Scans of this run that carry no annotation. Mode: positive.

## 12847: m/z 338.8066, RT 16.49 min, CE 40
VERY STRONG, 50-100%:
176.8758
STRONG, 20-50%:
160.9019
WEAK, 0-5%:
338.8047; 282.8397

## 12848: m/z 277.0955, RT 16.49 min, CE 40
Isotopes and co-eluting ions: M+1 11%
VERY STRONG, 50-100%:
277.0962; 235.1890; 176.8753
STRONG, 20-50%:
236.9517; 57.0702

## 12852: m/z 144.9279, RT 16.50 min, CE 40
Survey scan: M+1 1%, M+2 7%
VERY STRONG, 50-100%:
144.9275
STRONG, 20-50%:
131.8279
MEDIUM, 5-20%:
93.9346

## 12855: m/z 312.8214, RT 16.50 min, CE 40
VERY STRONG, 50-100%:
91.0545
STRONG, 20-50%:
312.8218; 149.0238
MEDIUM, 5-20%:
194.8992
WEAK, 0-5%:
193.1342

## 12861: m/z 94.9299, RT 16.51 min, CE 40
VERY STRONG, 50-100%:
94.9299
MEDIUM, 5-20%:
93.0572; 67.0547

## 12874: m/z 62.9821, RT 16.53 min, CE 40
VERY STRONG, 50-100%:
62.9820
MEDIUM, 5-20%:
58.7194

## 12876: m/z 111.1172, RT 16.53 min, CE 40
VERY STRONG, 50-100%:
93.0702; 83.0605; 70.0654; 70.0403; 69.0703; 55.0546
STRONG, 20-50%:
55.0181; 51.9594

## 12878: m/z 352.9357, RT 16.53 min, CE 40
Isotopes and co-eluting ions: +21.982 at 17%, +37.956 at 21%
VERY STRONG, 50-100%:
176.9718
STRONG, 20-50%:
158.9612
MEDIUM, 5-20%:
236.8321; 234.8345; 98.9845
WEAK, 0-5%:
254.8433; 252.8062

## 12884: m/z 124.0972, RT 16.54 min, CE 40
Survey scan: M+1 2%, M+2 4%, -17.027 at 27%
VERY STRONG, 50-100%:
83.0152; 61.9368

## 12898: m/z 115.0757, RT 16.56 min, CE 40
VERY STRONG, 50-100%:
70.0734; 69.0702
STRONG, 20-50%:
97.0849; 80.0580; 74.9376; 70.0657; 55.0548

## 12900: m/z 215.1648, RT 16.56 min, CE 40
VERY STRONG, 50-100%:
127.1120
STRONG, 20-50%:
141.5734; 79.2012; 69.6233; 64.6832

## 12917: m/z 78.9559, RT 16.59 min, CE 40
VERY STRONG, 50-100%:
63.9980
STRONG, 20-50%:
78.9560; 61.0110
MEDIUM, 5-20%:
62.0187
WEAK, 0-5%:
62.9901

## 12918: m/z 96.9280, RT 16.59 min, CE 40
VERY STRONG, 50-100%:
96.9280
MEDIUM, 5-20%:
69.0337

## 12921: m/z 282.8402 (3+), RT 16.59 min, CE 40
VERY STRONG, 50-100%:
176.8759; 160.9019
WEAK, 0-5%:
282.8408; 259.9767; 236.9615; 144.9274; 89.0596

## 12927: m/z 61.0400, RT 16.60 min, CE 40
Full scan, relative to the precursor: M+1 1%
VERY STRONG, 50-100%:
61.0400

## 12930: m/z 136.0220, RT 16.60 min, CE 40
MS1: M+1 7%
VERY STRONG, 50-100%:
136.0220
MEDIUM, 5-20%:
109.0111
WEAK, 0-5%:
76.0096

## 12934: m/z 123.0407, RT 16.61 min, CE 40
VERY STRONG, 50-100%:
100.0247; 81.0702
STRONG, 20-50%:
95.0858; 82.0139; 67.0543

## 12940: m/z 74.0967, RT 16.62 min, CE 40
VERY STRONG, 50-100%:
74.0966
WEAK, 0-5%:
56.0499

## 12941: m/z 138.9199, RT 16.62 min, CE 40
VERY STRONG, 50-100%:
111.0918
STRONG, 20-50%:
108.0685; 63.9411

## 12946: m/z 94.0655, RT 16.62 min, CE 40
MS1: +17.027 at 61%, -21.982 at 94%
VERY STRONG, 50-100%:
94.0654
WEAK, 0-5%:
62.0243

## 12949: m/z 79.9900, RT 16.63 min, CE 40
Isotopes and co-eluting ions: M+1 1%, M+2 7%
VERY STRONG, 50-100%:
73.0364; 67.2212; 53.0389
STRONG, 20-50%:
59.2242

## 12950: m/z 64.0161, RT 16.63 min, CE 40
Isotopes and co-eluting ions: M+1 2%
VERY STRONG, 50-100%:
54.9274; 52.1352

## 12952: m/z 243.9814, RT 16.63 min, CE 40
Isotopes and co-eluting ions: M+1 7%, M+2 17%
VERY STRONG, 50-100%:
243.9812
MEDIUM, 5-20%:
228.9825; 226.1809; 216.1393; 173.1355; 141.0914; 131.0858; 91.0543

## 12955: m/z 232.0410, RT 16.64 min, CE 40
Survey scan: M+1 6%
VERY STRONG, 50-100%:
160.9676
STRONG, 20-50%:
232.0406; 127.7218; 95.3842; 63.1739

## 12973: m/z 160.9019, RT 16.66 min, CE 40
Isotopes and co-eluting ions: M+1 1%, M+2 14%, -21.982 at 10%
VERY STRONG, 50-100%:
160.9019
MEDIUM, 5-20%:
133.0655
WEAK, 0-5%:
131.0862; 105.0702

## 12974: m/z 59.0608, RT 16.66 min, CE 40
VERY STRONG, 50-100%:
59.0607

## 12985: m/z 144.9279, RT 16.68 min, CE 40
VERY STRONG, 50-100%:
144.9280
MEDIUM, 5-20%:
115.9000; 61.9515; 50.0583

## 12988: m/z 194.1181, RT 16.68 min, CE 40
VERY STRONG, 50-100%:
176.9717; 158.9612
STRONG, 20-50%:
72.0810
MEDIUM, 5-20%:
123.0115; 98.9845
WEAK, 0-5%:
194.1151; 135.0443; 71.0732

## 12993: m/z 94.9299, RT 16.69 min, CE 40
VERY STRONG, 50-100%:
94.9299
STRONG, 20-50%:
67.0545
MEDIUM, 5-20%:
68.0497; 61.9668

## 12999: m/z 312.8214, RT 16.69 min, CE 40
VERY STRONG, 50-100%:
91.0545
STRONG, 20-50%:
312.8214; 149.0238
MEDIUM, 5-20%:
194.8992
WEAK, 0-5%:
210.8732; 193.1334

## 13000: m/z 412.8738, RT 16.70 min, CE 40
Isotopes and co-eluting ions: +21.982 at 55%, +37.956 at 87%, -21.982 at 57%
VERY STRONG, 50-100%:
236.9100
MEDIUM, 5-20%:
412.8677; 214.9274; 160.9012

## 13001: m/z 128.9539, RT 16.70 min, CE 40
VERY STRONG, 50-100%:
128.9538
MEDIUM, 5-20%:
122.1624; 69.0703; 57.0697

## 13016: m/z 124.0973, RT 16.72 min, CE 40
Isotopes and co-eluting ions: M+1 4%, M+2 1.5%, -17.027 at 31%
VERY STRONG, 50-100%:
74.9721

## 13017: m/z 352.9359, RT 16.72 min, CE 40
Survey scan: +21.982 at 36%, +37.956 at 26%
VERY STRONG, 50-100%:
176.9717
STRONG, 20-50%:
158.9611
MEDIUM, 5-20%:
98.9845

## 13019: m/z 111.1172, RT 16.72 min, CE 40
VERY STRONG, 50-100%:
93.0701; 83.0605; 70.0653; 69.0700; 55.0545
STRONG, 20-50%:
82.0530

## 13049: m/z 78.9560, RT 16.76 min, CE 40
VERY STRONG, 50-100%:
63.9981
STRONG, 20-50%:
61.0110
MEDIUM, 5-20%:
78.9560; 62.0188

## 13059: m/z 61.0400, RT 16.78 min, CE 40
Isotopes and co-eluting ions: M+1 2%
VERY STRONG, 50-100%:
61.0400
WEAK, 0-5%:
54.0524; 53.9885

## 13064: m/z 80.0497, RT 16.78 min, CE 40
VERY STRONG, 50-100%:
80.0497
WEAK, 0-5%:
61.8848; 53.0390

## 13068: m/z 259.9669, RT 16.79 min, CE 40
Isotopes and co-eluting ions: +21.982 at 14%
VERY STRONG, 50-100%:
236.9509
MEDIUM, 5-20%:
218.9395
WEAK, 0-5%:
200.9306

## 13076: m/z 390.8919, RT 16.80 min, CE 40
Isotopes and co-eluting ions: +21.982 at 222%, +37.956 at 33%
VERY STRONG, 50-100%:
214.9282; 149.0241
MEDIUM, 5-20%:
222.1547; 219.8199; 219.7552; 167.0345; 71.0857

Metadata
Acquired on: Thermo Q Exactive HF-X Orbitrap
Preparation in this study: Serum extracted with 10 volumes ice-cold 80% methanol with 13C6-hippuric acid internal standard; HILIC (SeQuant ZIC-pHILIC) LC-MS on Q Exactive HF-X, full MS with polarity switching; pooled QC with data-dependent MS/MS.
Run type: pooled QC
Method: positive ion data-dependent MS/MS
Sample: chromatography: HILIC; SeQuant ZIC- pHILIC (150 x 2.1mm,5um); material: Blood (serum)
Study: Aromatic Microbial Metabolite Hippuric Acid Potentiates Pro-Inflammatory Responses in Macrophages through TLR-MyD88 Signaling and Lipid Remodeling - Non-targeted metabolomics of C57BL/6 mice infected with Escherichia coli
